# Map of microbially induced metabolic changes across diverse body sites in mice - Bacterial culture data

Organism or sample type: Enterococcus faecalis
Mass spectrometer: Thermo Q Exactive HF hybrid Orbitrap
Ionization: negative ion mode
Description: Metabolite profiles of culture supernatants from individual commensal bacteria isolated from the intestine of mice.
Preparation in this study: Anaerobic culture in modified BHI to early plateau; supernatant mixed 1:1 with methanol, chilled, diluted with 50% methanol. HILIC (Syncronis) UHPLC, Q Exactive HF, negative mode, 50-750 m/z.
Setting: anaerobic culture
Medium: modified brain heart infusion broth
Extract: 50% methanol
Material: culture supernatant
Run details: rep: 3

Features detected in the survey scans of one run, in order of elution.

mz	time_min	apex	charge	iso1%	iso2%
196.901	8.57	1.0e4	-	-	-
173.104	8.59	6.1e4	-	-	-
146.923	8.59	5.3e4	-	-	-
373.190	8.59	3.3e4	-	-	-
261.072	8.59	2.0e4	-	-	-
135.894	8.59	2.0e4	-	-	-
698.309	8.59	1.5e4	-	-	-
215.066	8.59	1.3e4	-	-	-
400.230	8.59	1.3e4	-	-	-
451.229	8.59	1.3e4	-	-	-
474.182	8.59	1.2e4	-	-	-
711.402	8.59	1.2e4	-	-	-
414.245	8.59	1.1e4	-	-	-
344.090	8.60	6.4e4	-	-	-
374.130	8.60	6.2e4	1	10	-
373.219	8.60	2.1e4	-	-	-
580.200	8.60	1.8e4	-	-	-
502.250	8.60	1.4e4	-	-	-
488.198	8.61	8.6e4	-	-	-
301.187	8.61	7.6e4	-	-	-
117.928	8.61	6.3e4	-	-	-
372.224	8.61	3.9e4	1	23	-
335.156	8.61	1.9e4	-	-	-
491.161	8.61	1.7e4	-	-	-
341.218	8.61	1.5e4	-	-	-
267.010	8.61	1.1e4	-	-	-
386.239	8.62	8.0e4	-	-	-
306.093	8.62	4.3e4	-	-	-
203.928	8.62	3.8e4	-	-	-
333.058	8.62	3.7e4	-	-	-
359.192	8.62	3.3e4	-	-	-
228.020	8.62	3.1e4	-	-	-
291.027	8.62	3.1e4	-	-	-
462.182	8.62	3.1e4	-	-	-
161.045	8.62	2.8e4	-	-	-
114.949	8.62	2.6e4	-	-	-
491.708	8.62	2.4e4	-	-	-
340.161	8.62	2.3e4	-	-	-
404.141	8.62	2.3e4	-	-	-
416.250	8.62	2.0e4	-	-	-
168.066	8.62	1.8e4	-	-	-
500.282	8.62	1.8e4	-	-	-
200.934	8.62	1.7e4	-	-	-
181.071	8.62	1.6e4	-	-	-
549.277	8.62	1.6e4	-	-	-
207.050	8.62	1.4e4	-	-	-
412.255	8.62	1.2e4	-	-	-
429.245	8.62	1.2e4	-	-	-
473.271	8.62	1.1e4	-	-	-
358.208	8.62	1.1e4	-	-	-
286.025	8.64	8.6e4	-	-	-
406.218	8.64	5.0e4	-	-	-
317.145	8.64	5.0e4	-	-	-
373.208	8.64	4.1e4	-	-	-
310.151	8.64	3.7e4	-	-	-
402.234	8.64	2.6e4	1	14	-
84.009	8.64	2.4e4	-	-	-
349.161	8.64	2.1e4	-	-	-
118.050	8.64	2.1e4	-	-	-
147.066	8.64	2.0e4	-	-	-
502.232	8.64	1.8e4	-	-	-
224.067	8.64	1.7e4	-	-	-
171.040	8.64	1.7e4	-	-	-
217.118	8.64	1.7e4	-	-	-
389.130	8.64	1.4e4	-	-	-
247.129	8.64	1.1e4	-	-	-
253.031	8.64	1.0e4	-	-	-
322.043	8.65	5.3e4	-	-	-
244.140	8.65	2.4e4	-	-	-
532.235	8.65	2.2e4	-	-	-
173.962	8.65	1.6e4	-	-	-
313.187	8.65	1.6e4	-	-	-
115.020	8.65	1.4e4	-	-	-
444.244	8.65	1.3e4	-	-	-
100.926	8.66	5.1e4	-	-	-
211.083	8.66	4.1e4	-	-	-
172.946	8.66	3.8e4	1	10	-
175.957	8.66	2.0e4	-	-	-
169.952	8.66	1.7e4	-	-	-
446.260	8.66	1.5e4	-	-	-
375.114	8.67	8.3e4	1	16	-
282.119	8.67	7.3e4	-	-	-
145.931	8.67	6.2e4	-	-	-
362.049	8.67	4.4e4	1	13	-
549.214	8.67	3.5e4	-	-	-
316.059	8.67	3.3e4	-	-	-
283.103	8.67	2.6e4	-	-	-
259.021	8.67	1.8e4	-	-	-
300.048	8.67	1.7e4	-	-	-
145.926	8.67	1.4e4	-	-	-
287.171	8.67	1.2e4	-	-	-
443.630	8.67	1.2e4	2	39	-
455.260	8.67	1.2e4	-	-	-
317.181	8.67	1.1e4	-	-	-
312.130	8.67	1.1e4	-	-	-
274.151	8.67	1.1e4	-	-	-
307.150	8.69	1.1e5	1	12	-
245.124	8.69	6.9e4	-	-	-
469.276	8.69	4.7e4	1	24	-
259.140	8.69	3.1e4	-	-	-
101.941	8.69	2.8e4	-	-	-
260.124	8.69	2.1e4	-	-	-
487.208	8.69	1.9e4	-	-	-
460.222	8.69	1.4e4	-	-	-
159.938	8.69	1.3e4	-	-	-
84.938	8.69	1.1e4	-	-	-
117.928	8.70	7.6e4	-	-	-
117.919	8.70	7.2e4	-	-	-
129.936	8.70	6.1e4	-	-	-
114.988	8.70	3.4e4	-	-	-
128.928	8.70	3.1e4	-	-	-
226.965	8.70	2.9e4	-	-	-
174.925	8.70	2.4e4	-	-	-
160.935	8.70	1.5e4	-	-	-
303.166	8.70	1.5e4	-	-	-
142.928	8.71	8.2e4	-	-	-
146.921	8.71	4.4e4	-	-	-
97.931	8.71	2.6e4	-	-	-
157.967	8.71	2.2e4	-	-	-
183.933	8.71	2.2e4	-	-	-
163.897	8.71	1.8e4	-	-	-
157.900	8.71	1.8e4	-	-	-
245.946	8.71	1.8e4	-	-	-
217.118	8.71	1.6e4	-	-	-
202.957	8.71	1.6e4	-	-	-
189.920	8.71	1.3e4	-	-	-
83.931	8.71	1.3e4	-	-	-
174.933	8.71	1.2e4	-	-	-
177.902	8.71	1.1e4	-	-	-
119.907	8.71	1.1e4	-	-	-
274.140	8.72	6.4e4	-	-	-
331.161	8.72	3.8e4	-	-	-
301.162	8.72	2.1e4	-	-	-
361.171	8.72	1.8e4	-	-	-
345.176	8.72	1.7e4	-	-	-
61.988	8.74	4.6e4	-	-	-
273.156	8.74	2.0e4	-	-	-
492.292	8.74	1.4e4	-	-	-
621.198	8.75	2.0e4	-	-	-
414.282	8.75	1.1e4	-	-	-
194.899	8.76	9.1e4	-	-	-
229.936	8.76	7.7e4	-	-	-
147.029	8.76	6.7e4	-	-	-
226.829	8.76	6.0e4	-	-	-
88.988	8.76	5.8e4	-	-	-
347.156	8.76	5.7e4	-	-	-
216.927	8.76	5.4e4	-	-	-
198.892	8.76	4.9e4	-	-	-
243.930	8.76	4.8e4	-	-	-
188.941	8.76	4.3e4	1	9	-
292.922	8.76	4.1e4	-	-	-
260.124	8.76	3.8e4	-	-	-
296.819	8.76	3.8e4	-	-	-
203.103	8.76	2.6e4	-	-	-
395.239	8.76	2.5e4	-	-	-
241.891	8.76	2.4e4	-	-	-
382.075	8.76	1.9e4	-	-	-
237.896	8.76	1.8e4	-	-	-
386.276	8.76	1.7e4	-	-	-
251.876	8.76	1.6e4	-	-	-
185.946	8.76	1.4e4	-	-	-
217.853	8.76	1.4e4	-	-	-
375.150	8.76	1.3e4	-	-	-
186.933	8.76	1.3e4	-	-	-
186.964	8.76	1.3e4	-	-	-
362.874	8.76	1.3e4	-	-	-
101.024	8.76	1.2e4	-	-	-
504.145	8.76	1.2e4	-	-	-
198.894	8.76	1.1e4	-	-	-
227.936	8.76	1.1e4	-	-	-
157.931	8.76	1.1e4	-	-	-
314.904	8.76	1.0e4	-	-	-
142.974	8.77	1.1e5	-	-	-
165.019	8.77	8.3e4	1	8	-
137.035	8.77	6.1e4	1	6	-
216.853	8.77	5.1e4	-	-	-
402.198	8.77	2.0e4	-	-	-
390.869	8.77	1.8e4	-	-	-
145.014	8.77	1.8e4	-	-	-
180.930	8.77	1.8e4	-	-	-
224.881	8.77	1.6e4	-	-	-
129.019	8.77	1.5e4	-	-	-
179.884	8.77	1.5e4	-	-	-
80.963	8.77	1.5e4	-	-	-
215.066	8.77	1.5e4	-	-	-
270.930	8.77	1.2e4	-	-	-
251.912	8.78	8.9e4	-	-	-
208.916	8.78	7.5e4	-	-	-
296.064	8.78	5.7e4	1	10	28
57.975	8.78	5.0e4	-	-	-
278.898	8.78	3.8e4	-	-	-
180.921	8.78	1.3e4	-	-	-
248.908	8.78	1.2e4	-	-	-
119.976	8.78	1.2e4	-	-	-
112.040	8.78	1.1e4	-	-	-
61.988	8.80	8.8e4	-	-	-
178.948	8.80	7.0e4	-	-	-
275.124	8.80	5.7e4	-	-	-
304.913	8.80	4.1e4	1	6	-
242.942	8.80	3.9e4	-	-	-
515.318	8.80	1.8e4	-	-	-
164.926	8.80	1.8e4	-	-	-
78.946	8.80	1.8e4	-	-	-
195.905	8.80	1.5e4	-	-	-
229.951	8.80	1.4e4	-	-	-
550.189	8.80	1.4e4	2	66	-
149.045	8.80	1.3e4	-	-	-
118.966	8.80	1.1e4	-	-	-
117.928	8.81	1.0e5	-	-	-
171.910	8.82	7.4e4	-	-	-
282.156	8.82	5.4e4	1	13	-
114.934	8.82	4.2e4	-	-	-
175.959	8.85	7.6e4	-	-	-
273.192	8.85	1.6e4	-	-	-
301.198	8.85	1.6e4	-	-	-
100.914	8.87	1.6e4	-	-	-
188.949	8.88	3.1e4	-	-	-
157.967	8.88	2.0e4	-	-	-
132.867	8.90	8.2e4	-	-	-
117.919	8.90	6.9e4	-	-	-
134.864	8.90	5.2e4	-	-	-
145.931	8.90	4.7e4	-	-	-
134.865	8.90	3.1e4	-	-	-
136.862	8.90	2.0e4	-	-	-
273.977	8.90	1.9e4	1	14	-
244.967	8.90	1.5e4	-	-	-
172.946	8.91	1.8e4	-	-	-
100.926	8.92	5.4e4	-	-	-
97.931	8.92	2.6e4	-	-	-
100.952	8.92	2.1e4	-	-	-
245.946	8.92	2.1e4	-	-	-
160.935	8.92	1.6e4	-	-	-
115.897	8.92	1.2e4	-	-	-
569.681	8.94	1.0e4	2	43	-
117.924	8.96	2.3e4	-	-	-
100.914	8.96	2.0e4	-	-	-
202.957	8.96	1.4e4	-	-	-
115.944	8.96	1.3e4	-	-	-
100.926	8.99	5.7e4	-	-	-
578.686	8.99	2.6e4	2	52	-
100.952	9.00	2.3e4	-	-	-
61.988	9.01	1.3e4	-	-	-
98.972	9.01	1.1e4	-	-	-
100.914	9.02	2.3e4	-	-	-
100.953	9.02	1.6e4	-	-	-
115.944	9.02	1.4e4	-	-	-
117.919	9.04	8.0e4	-	-	-
100.926	9.04	4.9e4	-	-	-
233.930	9.04	1.1e4	-	-	-
115.897	9.06	2.0e4	-	-	-
102.932	9.09	9.7e4	-	-	-
331.106	9.09	2.4e4	-	-	-
101.941	9.11	2.7e4	-	-	-
158.900	9.11	1.4e4	-	-	-
144.955	9.11	1.1e4	1	14	-
132.867	9.14	8.7e4	-	-	-
134.864	9.14	4.6e4	-	-	-
134.865	9.14	3.5e4	-	-	-
136.862	9.14	2.1e4	-	-	-
114.934	9.16	3.6e4	-	-	-
286.094	9.16	1.1e4	-	-	-
117.919	9.18	8.2e4	-	-	-
119.907	9.18	2.6e4	-	-	-
331.106	9.18	2.3e4	-	-	-
158.900	9.18	1.3e4	-	-	-
100.926	9.19	6.0e4	-	-	-
115.897	9.19	1.9e4	-	-	-
183.933	9.23	6.7e4	1	5	-
155.873	9.23	1.5e4	-	-	-
114.934	9.24	3.4e4	-	-	-
102.937	9.24	1.8e4	-	-	-
100.914	9.25	2.3e4	-	-	-
144.890	9.25	1.1e4	-	-	-
101.924	9.26	1.5e4	-	-	-
100.914	9.29	2.2e4	-	-	-
100.926	9.30	6.1e4	-	-	-
158.900	9.30	1.4e4	-	-	-
97.931	9.31	3.0e4	-	-	-
115.897	9.31	1.9e4	-	-	-
100.926	9.33	5.8e4	-	-	-
331.106	9.33	2.1e4	-	-	-
142.928	9.34	1.0e5	-	-	-
146.921	9.34	5.7e4	-	-	-
101.941	9.34	2.9e4	-	-	-
100.952	9.34	2.3e4	-	-	-
145.926	9.34	2.1e4	-	-	-
115.943	9.34	2.0e4	-	-	-
144.955	9.34	1.2e4	-	-	-
119.924	9.35	1.4e4	-	-	-
144.891	9.35	1.1e4	-	-	-
100.926	9.36	5.4e4	1	8	-
83.930	9.36	1.5e4	-	-	-
100.952	9.36	1.2e4	-	-	-
331.103	9.40	1.1e4	-	-	-
100.926	9.42	5.8e4	-	-	-
331.106	9.48	1.9e4	-	-	-
115.897	9.48	1.7e4	-	-	-
100.914	9.49	2.0e4	-	-	-
96.969	9.50	5.3e4	-	-	-
101.941	9.52	2.7e4	-	-	-
100.952	9.52	1.8e4	-	-	-
145.931	9.53	2.4e4	-	-	-
137.891	9.53	2.0e4	-	-	-
119.924	9.53	1.5e4	-	-	-
97.931	9.54	2.6e4	-	-	-
128.928	9.57	3.5e4	-	-	-
117.928	9.58	7.6e4	-	-	-
135.894	9.58	7.0e4	-	-	-
100.926	9.58	5.5e4	-	-	-
129.936	9.58	3.4e4	-	-	-
132.900	9.58	2.9e4	-	-	-
179.055	9.58	2.6e4	-	-	-
331.107	9.58	2.0e4	-	-	-
83.930	9.58	1.2e4	-	-	-
144.955	9.58	1.2e4	-	-	-
313.835	9.58	1.1e4	-	-	-
117.055	9.58	1.1e4	-	-	-
134.896	9.58	1.1e4	-	-	-
224.802	9.59	2.5e4	-	-	-
189.920	9.61	2.8e4	-	-	-
100.926	9.63	5.4e4	-	-	-
145.931	9.66	2.1e4	-	-	-
179.891	9.67	1.5e4	-	-	-
119.924	9.67	1.2e4	-	-	-
100.926	9.68	5.3e4	-	-	-
96.969	9.68	4.0e4	-	-	-
136.892	9.68	1.6e4	-	-	-
116.035	9.73	3.2e4	-	-	-
118.926	9.73	1.4e4	-	-	-
145.931	9.74	2.0e4	-	-	-
179.055	9.74	1.5e4	-	-	-
101.941	9.76	2.7e4	-	-	-
100.914	9.76	1.7e4	-	-	-
132.900	9.77	2.7e4	-	-	-
97.931	9.77	2.3e4	-	-	-
96.969	9.81	3.4e4	-	-	-
100.926	9.82	4.8e4	-	-	-
114.934	9.82	2.5e4	-	-	-
100.952	9.82	1.7e4	-	-	-
83.930	9.82	1.1e4	-	-	-
312.835	9.85	4.5e4	-	-	-
142.050	9.85	1.4e4	-	-	-
115.897	9.85	1.4e4	-	-	-
328.808	9.86	3.5e4	-	-	-
331.106	9.86	1.6e4	-	-	-
100.926	9.88	4.4e4	-	-	-
121.904	9.88	1.5e4	-	-	-
145.930	9.88	1.3e4	-	-	-
116.035	9.91	3.3e4	-	-	-
114.934	9.92	2.5e4	-	-	-
100.952	9.92	1.4e4	-	-	-
101.941	9.98	1.9e4	-	-	-
100.926	10.02	4.2e4	-	-	-
96.969	10.03	2.3e4	-	-	-
100.926	10.06	3.3e4	-	-	-
114.934	10.06	2.0e4	-	-	-
97.931	10.06	1.7e4	-	-	-
145.931	10.10	1.4e4	-	-	-
117.919	10.12	4.5e4	-	-	-
101.941	10.14	2.0e4	-	-	-
114.934	10.15	1.9e4	-	-	-
100.926	10.19	3.6e4	-	-	-
116.035	10.19	2.6e4	-	-	-
100.926	10.22	3.7e4	-	-	-
331.106	10.24	1.1e4	-	-	-
117.928	10.25	3.9e4	-	-	-
114.934	10.25	1.9e4	-	-	-
101.941	10.29	1.6e4	-	-	-
331.107	10.33	1.2e4	-	-	-
209.833	10.34	2.9e4	-	-	-
127.870	10.34	1.4e4	-	-	-
125.873	10.38	2.6e4	-	-	-
215.867	10.39	7.3e4	-	-	-
217.864	10.39	4.7e4	-	-	-
100.926	10.39	2.7e4	-	-	-
100.926	10.43	2.9e4	-	-	-
100.926	10.46	2.5e4	-	-	-
100.926	10.49	2.5e4	-	-	-
161.849	10.49	1.0e4	-	-	-
207.836	10.52	8.3e4	-	-	-
96.969	10.53	1.4e4	-	-	-
225.896	10.54	2.7e4	-	-	-
116.035	10.58	2.5e4	-	-	-
101.941	10.58	1.2e4	-	-	-
205.839	10.60	8.5e4	-	-	-
117.919	10.70	3.0e4	-	-	-
96.969	10.70	1.2e4	-	-	-
100.926	10.73	1.5e4	-	-	-
96.969	10.76	1.3e4	-	-	-
142.928	10.83	3.8e4	-	-	-
225.896	10.84	2.7e4	1	3	-
114.934	10.84	1.2e4	-	-	-
331.107	10.86	1.0e4	-	-	-
199.804	10.88	2.0e4	-	-	-
195.810	10.91	3.3e4	-	-	-
116.035	10.93	2.1e4	-	-	-
197.807	10.94	4.4e4	-	-	-
171.946	10.94	1.7e4	-	-	-
257.818	10.96	1.2e4	-	-	-
114.934	10.97	1.1e4	-	-	-
